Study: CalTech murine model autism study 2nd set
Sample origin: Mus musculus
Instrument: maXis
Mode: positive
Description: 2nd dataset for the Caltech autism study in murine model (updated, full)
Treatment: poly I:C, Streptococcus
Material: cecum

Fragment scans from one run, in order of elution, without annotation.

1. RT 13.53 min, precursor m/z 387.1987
85.0982 (4), 218.9016 (4), 251.1197 (6), 294.1281 (7), 295.1314 (4), 298.1470 (5), 339.3479 (4), 341.1649 (4), 367.2935 (4), 385.1342 (5), 385.2076 (7), 385.2532 (43), 385.3483 (5), 387.1992 (100)

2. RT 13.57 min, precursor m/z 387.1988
117.9762 (6), 200.0649 (7), 224.1259 (8), 283.1457 (9), 319.1613 (5), 319.9539 (7), 339.3425 (4), 341.1909 (20), 342.1911 (5), 342.7621 (4), 362.3067 (7), 385.2495 (26), 385.2948 (14), 387.2005 (100)

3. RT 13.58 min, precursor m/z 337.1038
108.9319 (6), 111.1148 (8), 116.9684 (5), 134.0859 (5), 151.0665 (7), 167.0527 (8), 175.0605 (7), 194.0480 (5), 261.2068 (5), 298.2800 (10), 335.0906 (5), 335.2144 (8), 335.2641 (4), 337.1087 (100)

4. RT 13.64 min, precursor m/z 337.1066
90.9781 (10), 136.9678 (8), 149.1313 (9), 162.9971 (13), 175.1363 (11), 206.0904 (9), 237.2172 (10), 251.1626 (9), 260.0823 (10), 312.9883 (8), 335.1186 (8), 335.1779 (11), 335.2131 (22), 337.1022 (100)

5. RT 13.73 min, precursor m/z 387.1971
80.9460 (17), 167.0844 (12), 184.0235 (11), 216.9215 (13), 265.1257 (9), 312.3113 (9), 339.3420 (10), 340.3414 (10), 340.9674 (12), 353.7223 (11), 384.1738 (11), 385.1757 (10), 385.2573 (81), 387.1992 (100)

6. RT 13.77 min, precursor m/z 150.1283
133.9237 (9), 150.1266 (100)

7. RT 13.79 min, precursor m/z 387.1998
91.0397 (5), 109.0976 (6), 137.1377 (6), 178.0731 (5), 225.1068 (5), 225.2109 (6), 252.9572 (5), 259.2451 (4), 315.2846 (4), 341.1996 (16), 385.1930 (8), 385.2567 (42), 385.3769 (4), 387.1991 (100)

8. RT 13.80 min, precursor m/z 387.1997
80.9511 (5), 90.9779 (5), 97.1020 (5), 127.0422 (9), 163.1466 (6), 225.1945 (6), 225.2245 (12), 252.0095 (5), 269.1294 (7), 301.2628 (5), 341.1869 (6), 384.8709 (6), 385.2618 (19), 387.2003 (100)

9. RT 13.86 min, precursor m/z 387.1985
80.9474 (7), 127.1105 (4), 141.0521 (5), 150.1373 (5), 158.9638 (5), 173.9775 (5), 225.2247 (8), 283.8779 (5), 304.9709 (5), 341.1965 (6), 342.7708 (4), 364.9627 (5), 385.2549 (36), 387.1976 (100)

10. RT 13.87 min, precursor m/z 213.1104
135.1116 (6), 144.0785 (4), 213.1099 (100)

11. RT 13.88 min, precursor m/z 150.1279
124.0801 (12), 150.1277 (100)

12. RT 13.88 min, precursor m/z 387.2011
223.0005 (10), 226.2130 (9), 252.9653 (7), 267.1528 (11), 283.1648 (8), 287.8505 (7), 304.9720 (7), 341.2067 (17), 344.1753 (9), 347.0024 (8), 385.2582 (69), 385.2903 (17), 385.3950 (10), 387.1996 (100)

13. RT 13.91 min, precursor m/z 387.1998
82.9451 (6), 148.1147 (7), 231.1724 (6), 296.3320 (7), 299.1660 (8), 328.9550 (6), 341.1875 (10), 341.2179 (7), 385.2133 (9), 385.2549 (37), 385.3020 (12), 385.3415 (9), 385.3813 (8), 387.1963 (100)

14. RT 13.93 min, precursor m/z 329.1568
90.9811 (7), 207.1322 (9), 221.1581 (7), 242.8803 (7), 248.8654 (5), 249.1111 (6), 257.1253 (7), 263.8897 (13), 281.9121 (6), 283.1535 (7), 302.8246 (10), 302.9148 (6), 307.9609 (8), 329.1525 (100)

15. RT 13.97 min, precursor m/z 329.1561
117.9549 (7), 184.9211 (8), 194.9907 (6), 222.8636 (7), 238.8808 (7), 240.8879 (7), 251.9088 (7), 262.9334 (8), 263.8945 (13), 283.1505 (20), 284.1587 (7), 286.9946 (6), 326.3488 (11), 329.1575 (100)

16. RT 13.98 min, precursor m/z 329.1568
116.0458 (8), 158.9351 (6), 158.9594 (7), 162.9020 (7), 163.0018 (15), 199.1480 (7), 212.8683 (7), 253.9010 (11), 263.8891 (8), 272.0817 (7), 282.2033 (7), 283.1519 (6), 327.1951 (10), 329.1551 (100)

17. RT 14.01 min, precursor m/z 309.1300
107.9658 (8), 134.0201 (9), 135.1202 (8), 163.0899 (9), 176.0647 (7), 190.9029 (9), 209.0173 (7), 226.0678 (8), 236.9290 (8), 265.0255 (13), 270.2836 (9), 279.2488 (12), 280.2578 (7), 309.1311 (100)

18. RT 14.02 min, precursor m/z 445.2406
90.9770 (5), 123.0791 (9), 148.0281 (4), 188.9795 (7), 225.1125 (4), 275.8841 (5), 355.7964 (4), 399.2370 (13), 400.2448 (6), 425.3665 (5), 431.3218 (4), 438.7578 (4), 443.3444 (18), 445.2403 (100)

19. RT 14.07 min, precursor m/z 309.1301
80.9493 (12), 82.9470 (27), 153.0871 (10), 164.1259 (15), 184.8979 (11), 240.9657 (8), 241.0712 (7), 245.1422 (18), 268.2979 (7), 269.0272 (8), 279.2365 (11), 307.0923 (16), 309.1304 (100)

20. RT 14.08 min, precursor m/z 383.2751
87.0425 (33), 203.1257 (100), 215.1476 (29), 216.9324 (30), 244.9306 (29), 266.9366 (46), 277.9884 (32), 279.1580 (25), 283.1404 (33), 327.2987 (26), 341.1898 (25), 359.2130 (25), 381.1353 (30), 381.1609 (46)

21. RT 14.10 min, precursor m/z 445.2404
125.0222 (5), 184.8932 (5), 187.0772 (6), 216.9248 (4), 239.0199 (6), 341.2015 (5), 353.2397 (6), 388.2170 (6), 398.9214 (6), 399.2232 (7), 442.4481 (5), 443.2872 (14), 443.3342 (23), 445.2395 (100)

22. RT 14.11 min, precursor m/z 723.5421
81.0261 (4), 369.9066 (4), 502.3481 (4), 635.4407 (5), 661.4095 (4), 667.5531 (8), 685.4356 (6), 720.4951 (7), 720.5679 (5), 720.6099 (5), 720.7860 (5), 721.1373 (6), 721.5483 (6), 723.5452 (100)

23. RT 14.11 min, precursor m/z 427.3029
90.9762 (9), 115.9622 (6), 154.1291 (6), 173.0415 (8), 175.1454 (7), 189.0255 (7), 191.1798 (7), 227.0911 (7), 297.1437 (6), 405.2638 (9), 424.4927 (9), 425.2835 (14), 425.4890 (11), 427.3003 (100)

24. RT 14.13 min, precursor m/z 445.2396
80.9461 (6), 107.9706 (10), 211.0714 (10), 226.9438 (6), 234.9307 (6), 277.0732 (5), 299.1479 (5), 399.2382 (25), 402.3714 (7), 404.9640 (5), 442.2988 (6), 443.2913 (14), 443.3374 (19), 445.2358 (100)

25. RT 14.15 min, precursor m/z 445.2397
80.9480 (6), 107.9573 (4), 208.9071 (5), 218.9996 (4), 277.0561 (4), 348.0105 (5), 358.1931 (4), 367.7338 (7), 381.2562 (4), 400.7300 (6), 404.9861 (5), 443.2881 (7), 443.3300 (14), 445.2388 (100)

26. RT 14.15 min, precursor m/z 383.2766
89.0595 (9), 184.8848 (7), 200.9572 (7), 203.1248 (10), 211.0615 (10), 216.9148 (13), 271.2852 (6), 293.2211 (12), 314.9842 (11), 338.3490 (6), 344.9281 (6), 365.2833 (6), 377.2154 (10), 383.2754 (100)

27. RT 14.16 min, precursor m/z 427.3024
90.9751 (26), 190.9005 (6), 191.1053 (7), 203.0781 (9), 204.8840 (8), 205.1013 (6), 226.9504 (12), 242.8407 (7), 285.1038 (6), 386.9796 (6), 425.2150 (7), 425.3522 (10), 425.4820 (12), 427.3019 (100)

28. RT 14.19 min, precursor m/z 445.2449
165.0860 (6), 238.9135 (5), 295.1833 (4), 379.1703 (5), 385.1509 (6), 387.1966 (5), 399.2376 (6), 401.2548 (5), 428.3619 (4), 442.8674 (5), 443.1254 (5), 443.2928 (7), 443.3268 (7), 445.2409 (100)

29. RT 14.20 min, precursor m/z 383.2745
82.9458 (8), 104.9727 (10), 162.9999 (8), 191.0263 (9), 203.1271 (8), 267.2786 (12), 283.1293 (8), 283.1577 (12), 341.1306 (8), 350.0933 (12), 381.0692 (8), 381.1400 (8), 381.2357 (11), 383.2766 (100)

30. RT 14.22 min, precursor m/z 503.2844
195.0043 (12), 240.8665 (9), 263.9484 (8), 285.0727 (8), 374.0827 (8), 386.2234 (8), 391.9837 (8), 419.9917 (11), 433.0048 (8), 456.4465 (8), 457.2704 (13), 458.2759 (8), 501.3419 (19), 503.2800 (100)

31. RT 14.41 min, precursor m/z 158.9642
90.9781 (100), 158.9663 (13)

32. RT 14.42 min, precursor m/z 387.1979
181.0117 (7), 216.9245 (6), 217.0904 (5), 218.9198 (8), 227.7824 (8), 249.2584 (6), 284.1521 (5), 313.2787 (5), 315.1797 (7), 341.1887 (10), 385.1721 (6), 385.2352 (10), 385.2924 (15), 387.1972 (100)

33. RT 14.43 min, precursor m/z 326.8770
90.9768 (35), 120.9604 (15), 137.1328 (12), 158.9625 (100), 226.1890 (16), 235.8934 (15), 251.9125 (16), 261.9008 (36), 279.9032 (25), 282.2849 (15), 284.9607 (12), 285.1448 (15), 305.9001 (13), 312.3644 (15)

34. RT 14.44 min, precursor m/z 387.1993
80.9454 (7), 145.0489 (7), 154.9724 (7), 158.0778 (10), 215.9040 (9), 216.9167 (11), 218.9153 (10), 297.1490 (8), 304.9763 (7), 341.1866 (15), 370.2862 (8), 385.2065 (7), 385.2607 (29), 387.1988 (100)

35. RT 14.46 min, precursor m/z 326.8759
90.9775 (100), 119.0838 (26), 158.9652 (83), 165.1530 (22), 184.9756 (22), 190.9029 (50), 211.0940 (28), 256.8874 (27), 261.8889 (22), 279.9037 (40), 280.9001 (26), 281.9032 (38), 305.9710 (24), 325.3153 (30)

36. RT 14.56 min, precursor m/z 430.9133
90.9632 (6), 90.9772 (13), 158.9604 (20), 162.8741 (7), 188.0239 (9), 226.9503 (100), 260.9811 (7), 309.9862 (6), 361.8567 (7), 362.9233 (8), 370.2112 (7), 385.3311 (6), 428.3005 (11), 429.2831 (44)

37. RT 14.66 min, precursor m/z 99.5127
76.9313 (2), 88.0086 (30), 88.8668 (5), 97.0106 (100), 98.0076 (7)

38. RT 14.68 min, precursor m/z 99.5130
74.9378 (3), 79.0014 (5), 86.0845 (6), 88.0048 (66), 88.0322 (4), 88.9967 (4), 93.0012 (4), 94.9442 (3), 95.8607 (3), 96.0076 (3), 97.0103 (100), 98.0075 (13)

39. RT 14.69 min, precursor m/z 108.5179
85.0100 (9), 87.0038 (45), 88.0054 (6), 92.9431 (5), 96.0102 (69), 97.0094 (31), 97.0271 (10), 98.0137 (100), 98.9214 (7), 99.0166 (8), 99.9527 (12), 100.9404 (6), 101.0110 (6), 106.0151 (43)

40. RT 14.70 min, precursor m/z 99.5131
74.9377 (5), 79.0014 (5), 87.0040 (7), 88.0052 (30), 89.0021 (3), 90.0078 (2), 92.9480 (5), 96.0103 (9), 97.0102 (100), 97.1040 (2), 98.0066 (16)

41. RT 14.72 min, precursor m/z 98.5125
77.9996 (11), 86.0041 (7), 87.0051 (76), 88.0052 (3), 90.0010 (3), 90.9491 (7), 92.9929 (4), 94.9916 (3), 95.0135 (9), 96.0099 (100), 96.9757 (3), 97.0097 (29)

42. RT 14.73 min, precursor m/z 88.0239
74.9377 (26), 77.9995 (100), 86.0075 (24)

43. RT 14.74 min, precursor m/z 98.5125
78.0001 (5), 82.9964 (2), 86.0070 (8), 87.0048 (96), 87.0667 (3), 87.0883 (2), 88.0063 (2), 90.9487 (7), 92.0470 (2), 94.8694 (2), 95.0120 (5), 96.0096 (100), 97.0103 (16)

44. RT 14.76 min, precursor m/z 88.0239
77.0012 (10), 78.0005 (24), 79.0154 (7), 80.9943 (7), 86.0067 (100), 86.0339 (8)

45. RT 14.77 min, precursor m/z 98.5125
77.9952 (3), 79.0182 (2), 86.0069 (8), 86.9738 (2), 87.0047 (100), 87.0489 (1), 87.0605 (2), 87.1234 (1), 88.0082 (3), 90.0093 (3), 90.9475 (5), 95.0125 (8), 96.0100 (98), 97.0086 (3)

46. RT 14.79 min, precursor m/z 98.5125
78.0007 (11), 86.0082 (5), 86.9566 (1), 86.9771 (2), 87.0047 (65), 88.8767 (1), 90.0097 (1), 90.9466 (10), 92.0027 (1), 95.0132 (3), 95.1190 (2), 96.0100 (100), 96.0700 (2), 97.0106 (5)

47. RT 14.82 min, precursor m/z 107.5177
79.0024 (15), 86.0077 (49), 87.0054 (18), 88.9462 (9), 93.0218 (52), 95.0127 (100), 96.0095 (16), 97.0366 (25), 97.9530 (21), 98.0131 (13), 102.0287 (23)

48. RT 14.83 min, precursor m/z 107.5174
85.9390 (12), 86.0058 (100), 86.0338 (15), 87.0058 (18), 95.0160 (12), 95.9847 (15), 98.0154 (16), 105.0319 (12)

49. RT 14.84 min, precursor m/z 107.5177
77.0047 (34), 77.9255 (13), 86.0059 (70), 87.0055 (37), 93.0216 (68), 95.0142 (100), 95.0737 (14), 96.0101 (19), 96.0249 (37), 97.0065 (32), 97.9535 (33), 98.0098 (89), 104.0147 (31)

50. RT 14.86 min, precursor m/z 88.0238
77.9991 (86), 86.0079 (100)

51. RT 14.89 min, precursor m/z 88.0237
76.9992 (100), 77.9980 (94), 85.0357 (51), 86.0070 (63)

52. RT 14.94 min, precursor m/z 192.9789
124.1187 (9), 148.9921 (10), 149.9975 (18), 151.9710 (9), 152.9688 (15), 160.9576 (9), 164.9848 (83), 165.9901 (8), 168.9426 (8), 169.0014 (10), 169.9613 (10), 170.9729 (23), 186.9569 (14), 192.9806 (100)

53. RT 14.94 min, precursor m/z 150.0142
87.0487 (7), 99.9473 (9), 104.0529 (11), 108.9097 (6), 114.9611 (9), 132.0020 (14), 140.9404 (6), 144.9876 (9), 146.9965 (9), 148.0461 (12), 150.0138 (100)

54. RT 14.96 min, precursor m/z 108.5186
77.9938 (3), 81.9328 (2), 87.0050 (100), 90.9328 (2), 90.9491 (4), 96.0094 (36), 97.0058 (6), 97.9543 (3), 98.0125 (3), 98.9542 (2), 99.0131 (9), 99.9457 (10)

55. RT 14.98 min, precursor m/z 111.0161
78.0012 (6), 86.0075 (9), 87.0053 (100), 90.9482 (6), 95.0110 (2), 96.0096 (54), 97.0104 (7), 99.0133 (15), 99.9494 (9), 100.9200 (2), 100.9436 (2), 105.0161 (4), 106.0170 (5), 107.9641 (2)
